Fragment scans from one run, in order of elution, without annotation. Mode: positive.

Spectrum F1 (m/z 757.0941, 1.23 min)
644.0115, 999 / 136.0729, 164 / 645.0128, 160 / 140.0679, 69

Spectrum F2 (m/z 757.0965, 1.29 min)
644.0098, 999 / 645.0120, 133 / 136.0727, 104

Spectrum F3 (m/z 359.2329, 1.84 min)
246.1487, 999 / 265.1222, 240 / 301.1443, 226 / 283.1324, 216 / 237.1425, 185 / 211.1076, 105 / 249.1577, 90 / 311.1254, 75 / 247.1524, 68 / 202.1072, 58 / 329.1390, 52

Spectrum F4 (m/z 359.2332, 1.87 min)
246.1481, 999 / 265.1234, 231 / 301.1444, 181 / 283.1338, 165 / 237.1431, 142 / 249.1584, 79 / 311.1282, 46 / 202.1063, 42 / 209.1646, 42

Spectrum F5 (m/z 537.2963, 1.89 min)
311.1282, 999 / 329.1394, 567 / 312.1325, 156 / 265.1222, 150 / 283.1326, 145 / 491.2928, 142 / 301.1469, 139 / 330.1435, 106 / 249.1599, 61 / 492.2919, 50

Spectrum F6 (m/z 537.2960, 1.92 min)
311.1279, 999 / 329.1387, 715 / 283.1349, 221 / 491.2924, 207 / 312.1315, 206 / 301.1447, 185 / 265.1239, 179 / 249.1559, 97 / 330.1390, 49 / 313.1331, 41

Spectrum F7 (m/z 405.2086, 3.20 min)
405.2095, 999

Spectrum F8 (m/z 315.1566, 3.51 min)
233.0697, 999 / 315.1559, 879 / 189.0447, 549 / 277.0947, 507 / 145.0172, 344 / 251.0807, 317 / 207.0527, 293 / 161.0644, 271 / 163.0294, 240 / 293.1433, 215 / 271.1300, 181 / 249.1186, 148 / 174.0722, 133 / 234.0730, 121 / 100.9909, 113 / 259.0841, 112 / 181.0408, 108 / 196.0850, 94 / 183.0757, 88 / 205.0898, 87 / 240.1130, 86 / 227.1043, 80 / 152.0592, 78 / 139.0491, 72 / 119.0003, 61 / 177.0469, 53 / 149.0420, 50 / 215.0608, 48

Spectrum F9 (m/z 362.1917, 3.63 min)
362.1912, 999 / 89.0607, 109 / 359.6845, 82 / 133.0855, 56 / 233.0701, 47 / 359.1850, 44 / 337.6659, 42 / 360.1886, 41 / 177.1120, 41 / 251.0818, 40 / 152.0568, 39 / 207.0558, 30 / 163.0279, 28 / 278.0964, 26 / 149.0261, 24 / 190.0457, 21 / 189.0422, 21

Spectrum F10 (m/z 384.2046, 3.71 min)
384.2040, 999 / 89.0606, 74 / 133.0846, 74 / 381.6974, 62 / 233.0690, 37 / 177.1125, 36 / 207.0536, 31 / 277.0957, 23 / 382.1971, 23 / 189.0422, 22 / 163.0278, 21 / 218.1000, 16 / 287.1460, 13 / 174.0721, 12 / 251.0835, 12 / 145.0143, 11 / 234.0756, 11 / 331.1733, 11 / 321.1170, 10 / 87.0445, 9 / 205.0910, 9 / 217.1076, 9 / 228.1268, 8 / 80.9450, 8 / 221.1405, 8 / 347.1622, 8 / 359.6884, 8

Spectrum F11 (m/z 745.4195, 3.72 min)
745.4194, 999 / 745.2897, 6

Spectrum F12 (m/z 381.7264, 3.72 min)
133.0862, 999 / 233.0698, 908 / 89.0602, 718 / 277.0976, 605 / 177.1126, 553 / 218.0987, 496 / 189.0451, 414 / 240.1122, 390 / 251.0780, 376 / 321.1207, 342 / 196.0883, 328 / 359.1866, 317 / 365.1496, 317 / 207.0525, 306 / 145.0190, 288 / 144.0748, 231 / 359.6863, 193 / 262.1216, 181 / 157.0867, 179 / 183.0771, 179

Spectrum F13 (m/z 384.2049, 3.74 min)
384.2049, 999 / 381.2097, 122

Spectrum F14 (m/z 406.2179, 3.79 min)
406.2177, 999 / 89.0599, 88 / 403.7138, 75 / 251.0779, 40 / 133.0849, 34 / 233.0694, 34 / 189.0432, 32 / 403.2078, 32 / 365.1514, 31 / 207.0536, 29 / 166.0898, 28

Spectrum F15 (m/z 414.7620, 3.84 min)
89.0604, 999 / 133.0866, 505 / 177.1127, 319 / 102.0677, 150 / 87.0432, 140 / 144.0774, 126 / 221.1352, 122 / 73.0292, 65 / 134.0864, 62

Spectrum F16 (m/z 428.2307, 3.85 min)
428.2309, 999 / 177.1133, 71 / 89.0602, 53 / 425.2231, 48 / 133.0864, 28 / 425.7235, 24 / 277.0955, 24 / 240.1133, 20 / 140.0704, 20

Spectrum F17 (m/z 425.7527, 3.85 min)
89.0591, 999 / 144.0740, 933 / 321.1234, 760 / 175.0964, 628

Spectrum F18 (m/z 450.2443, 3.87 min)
450.2438, 999 / 447.2361, 79 / 133.0852, 37 / 447.7356, 25 / 177.1120, 23 / 89.0597, 22 / 233.0710, 18 / 448.2407, 14 / 144.0779, 13 / 277.0948, 11 / 240.1106, 10 / 221.1400, 10 / 166.0888, 8 / 425.7220, 8 / 425.2201, 8 / 251.0795, 7 / 262.1238, 7 / 218.0966, 6

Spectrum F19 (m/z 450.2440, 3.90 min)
450.2448, 999 / 447.2320, 103 / 447.7381, 58 / 89.0607, 54 / 133.0839, 31 / 240.1197, 20 / 277.0986, 19 / 82.9437, 18

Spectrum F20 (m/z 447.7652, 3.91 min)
133.0866, 999 / 89.0587, 739

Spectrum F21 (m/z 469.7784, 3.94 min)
89.0586, 999 / 133.0870, 844 / 144.0770, 597 / 177.1137, 503 / 218.0995, 324 / 447.2348, 283 / 391.1949, 243 / 221.1365, 236 / 277.0931, 193 / 167.0955, 176 / 284.1374, 172

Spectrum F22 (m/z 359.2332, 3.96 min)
359.2335, 999 / 350.2267, 615 / 341.2235, 359 / 350.7287, 272 / 332.2159, 208 / 341.7243, 208 / 237.1438, 164 / 323.2132, 90 / 228.1379, 73 / 332.7197, 72 / 246.1517, 59 / 314.2065, 48 / 309.7053, 48 / 265.1263, 36 / 342.2243, 34 / 166.1596, 33 / 318.7104, 30 / 259.1425, 29 / 314.7075, 28 / 323.7190, 27 / 100.1102, 26 / 224.1548, 26 / 351.2265, 25

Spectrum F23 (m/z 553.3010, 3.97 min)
553.3012, 999 / 550.2948, 91 / 551.2960, 50 / 550.7915, 39 / 133.0833, 26 / 261.1329, 23 / 525.2902, 22 / 317.1574, 20 / 89.0597, 20 / 388.2083, 18 / 494.2605, 18

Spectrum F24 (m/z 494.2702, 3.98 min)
494.2696, 999 / 491.2610, 53 / 89.0595, 34 / 491.7661, 34 / 177.1117, 20 / 133.0864, 20 / 144.0781, 15 / 221.1380, 11 / 492.2684, 9 / 166.0903, 9 / 189.0442, 8 / 277.0961, 8 / 287.1439, 7 / 469.7562, 6 / 111.0425, 6 / 233.0663, 5

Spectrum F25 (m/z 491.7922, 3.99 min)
89.0594, 999 / 133.0857, 833 / 144.0761, 685 / 265.0830, 570 / 277.0948, 489 / 240.1106, 434 / 207.0566, 421 / 391.1901, 374

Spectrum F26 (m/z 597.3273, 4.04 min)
597.3279, 999 / 594.3192, 51 / 594.8201, 31 / 481.2620, 23 / 89.0593, 21 / 595.3201, 19 / 133.0869, 17 / 569.3155, 12 / 537.2824, 9 / 393.2027, 9 / 437.2297, 8 / 525.2875, 8 / 144.0754, 8 / 581.3115, 8 / 349.1831, 7 / 405.2115, 6 / 438.2398, 5 / 595.8129, 5

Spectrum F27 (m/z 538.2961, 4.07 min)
538.2948, 999 / 535.2878, 24 / 89.0586, 22 / 133.0854, 20 / 177.1115, 16 / 221.1393, 16 / 535.7880, 15 / 536.2830, 9 / 166.0868, 8 / 144.0769, 8 / 199.0882, 7 / 277.0981, 7

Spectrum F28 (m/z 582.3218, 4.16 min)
582.3222, 999 / 579.3103, 56 / 133.0828, 41 / 579.8109, 27

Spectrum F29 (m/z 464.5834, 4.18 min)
462.9141, 999 / 133.0846, 405 / 233.0709, 394 / 210.1518, 383 / 189.0422, 326 / 349.1783, 322 / 393.2061, 322 / 361.1848, 272

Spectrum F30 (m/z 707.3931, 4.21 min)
707.3932, 999 / 704.8876, 35 / 704.3868, 34 / 133.0869, 33 / 613.3419, 17 / 481.2598, 17 / 657.3828, 16 / 569.3198, 15 / 525.2972, 11 / 177.1097, 11 / 625.3290, 11 / 89.0605, 10 / 644.0062, 10 / 669.3700, 9 / 188.1060, 9 / 701.3875, 9 / 645.0095, 8 / 134.0927, 8 / 537.2806, 7

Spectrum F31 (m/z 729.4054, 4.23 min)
729.4056, 999 / 133.0858, 49 / 726.9003, 49 / 726.3951, 38 / 89.0605, 27 / 437.2383, 23 / 525.2888, 21 / 569.3236, 15 / 177.1128, 13 / 481.2627, 13 / 166.0879, 11 / 613.3502, 11 / 581.3162, 10 / 625.3317, 9 / 657.3716, 8

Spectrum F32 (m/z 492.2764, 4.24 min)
133.0860, 999 / 481.2603, 927 / 177.1106, 594 / 263.0842, 472 / 437.2282, 461 / 89.0608, 444

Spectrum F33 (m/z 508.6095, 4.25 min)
508.6095, 999 / 506.5993, 205 / 506.9391, 112 / 481.2627, 61 / 133.0858, 53 / 89.0589, 53 / 277.0979, 43 / 251.0769, 34 / 177.1137, 33 / 240.1114, 31 / 207.0525, 30 / 393.2101, 28 / 482.2684, 25 / 493.2750, 24 / 287.0649, 24 / 122.0631, 22 / 390.1409, 22

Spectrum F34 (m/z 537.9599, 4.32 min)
537.9617, 999 / 535.3116, 231 / 535.9562, 216 / 536.3042, 168 / 89.0610, 101 / 525.2812, 76 / 481.2665, 68 / 177.1137, 52 / 133.0848, 50

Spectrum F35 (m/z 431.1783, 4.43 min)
431.1782, 999 / 124.9372, 155 / 287.0628, 131 / 185.1153, 43 / 288.0657, 12 / 425.1613, 8

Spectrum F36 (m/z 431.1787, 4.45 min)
431.1784, 999 / 124.9376, 138 / 287.0630, 132 / 185.1150, 43 / 288.0671, 13

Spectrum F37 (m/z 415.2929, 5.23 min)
415.2938, 999 / 386.1654, 11

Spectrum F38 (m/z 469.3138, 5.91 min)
469.3153, 999 / 259.1137, 312 / 171.0610, 79 / 173.0805, 62 / 467.3015, 50 / 261.1255, 46 / 215.0888, 40 / 319.2265, 36

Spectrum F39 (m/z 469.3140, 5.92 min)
469.3126, 999 / 259.1159, 478 / 260.1180, 86 / 171.0639, 71 / 215.0865, 51 / 261.1332, 41 / 173.0797, 38 / 467.2948, 37 / 217.1065, 29 / 313.1276, 23

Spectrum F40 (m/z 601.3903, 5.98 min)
601.3932, 999 / 599.3774, 159 / 259.1114, 100 / 347.1624, 58

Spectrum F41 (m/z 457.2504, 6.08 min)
457.2496, 999 / 413.1860, 109

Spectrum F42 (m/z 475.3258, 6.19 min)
475.3239, 999 / 361.2367, 58 / 80.9456, 50

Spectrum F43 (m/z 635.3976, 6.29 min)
635.3986, 999

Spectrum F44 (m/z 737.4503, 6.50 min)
737.4479, 999 / 734.4376, 72 / 307.2632, 66 / 133.0842, 50 / 371.1680, 49 / 200.9520, 43 / 226.9538, 43 / 308.2642, 42 / 671.4011, 41 / 89.0630, 37 / 734.7669, 36

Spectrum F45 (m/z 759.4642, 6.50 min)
759.4584, 999 / 307.2633, 156 / 140.0681, 41 / 89.0588, 38 / 226.9514, 34 / 756.9558, 22 / 133.0877, 19 / 481.2676, 19

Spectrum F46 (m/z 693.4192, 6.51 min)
693.4220, 999 / 690.4085, 189 / 690.0749, 111 / 690.7452, 101 / 133.0870, 93 / 646.3980, 88 / 307.2628, 85 / 646.0506, 53 / 675.3999, 51 / 226.9540, 42 / 308.2697, 29

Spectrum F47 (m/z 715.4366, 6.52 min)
715.4327, 999 / 307.2627, 136 / 177.1141, 39 / 646.0458, 35 / 133.0881, 34 / 89.0592, 32 / 712.4294, 30 / 690.4002, 25 / 712.9251, 23 / 690.7482, 21 / 128.9547, 21 / 649.3917, 19

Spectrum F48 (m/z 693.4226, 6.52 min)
693.4203, 999 / 307.2640, 107 / 690.4112, 88 / 690.0750, 71 / 690.7437, 53 / 308.2624, 45 / 675.3967, 44 / 646.0484, 34 / 226.9521, 33 / 691.0746, 30 / 133.0866, 28 / 691.4093, 24 / 646.3903, 23 / 288.9218, 21 / 289.2530, 20 / 691.9198, 20 / 89.0579, 19 / 675.7434, 18

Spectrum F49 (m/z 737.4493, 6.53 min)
737.4479, 999 / 307.2624, 91 / 133.0851, 43 / 734.4366, 39 / 308.2664, 37 / 734.1073, 36 / 735.4435, 26 / 734.7676, 19 / 671.9095, 18 / 177.1099, 17 / 671.4059, 15 / 734.9408, 14 / 226.9520, 12 / 89.0578, 12

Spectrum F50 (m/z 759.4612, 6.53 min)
759.4608, 999 / 307.2617, 86 / 693.9302, 33 / 133.0840, 27 / 89.0597, 24 / 177.1111, 19 / 757.4553, 18 / 756.9450, 17 / 308.2680, 14 / 756.4548, 14 / 693.4231, 13 / 226.9511, 11 / 140.0673, 11 / 128.9548, 10

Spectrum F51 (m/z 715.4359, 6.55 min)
715.4368, 999 / 307.2630, 141 / 133.0856, 60 / 690.7488, 55 / 690.0776, 46 / 690.4096, 44 / 658.8773, 31 / 691.4119, 25

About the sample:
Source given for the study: Marine Sediment
MS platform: impact
Method: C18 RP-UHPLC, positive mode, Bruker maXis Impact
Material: marine reef sediment
Extract: 50% methanol
Data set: SEED Sediment Samples Dec 2018
Tags: Marine Sediment, Reef, Soil
Accession: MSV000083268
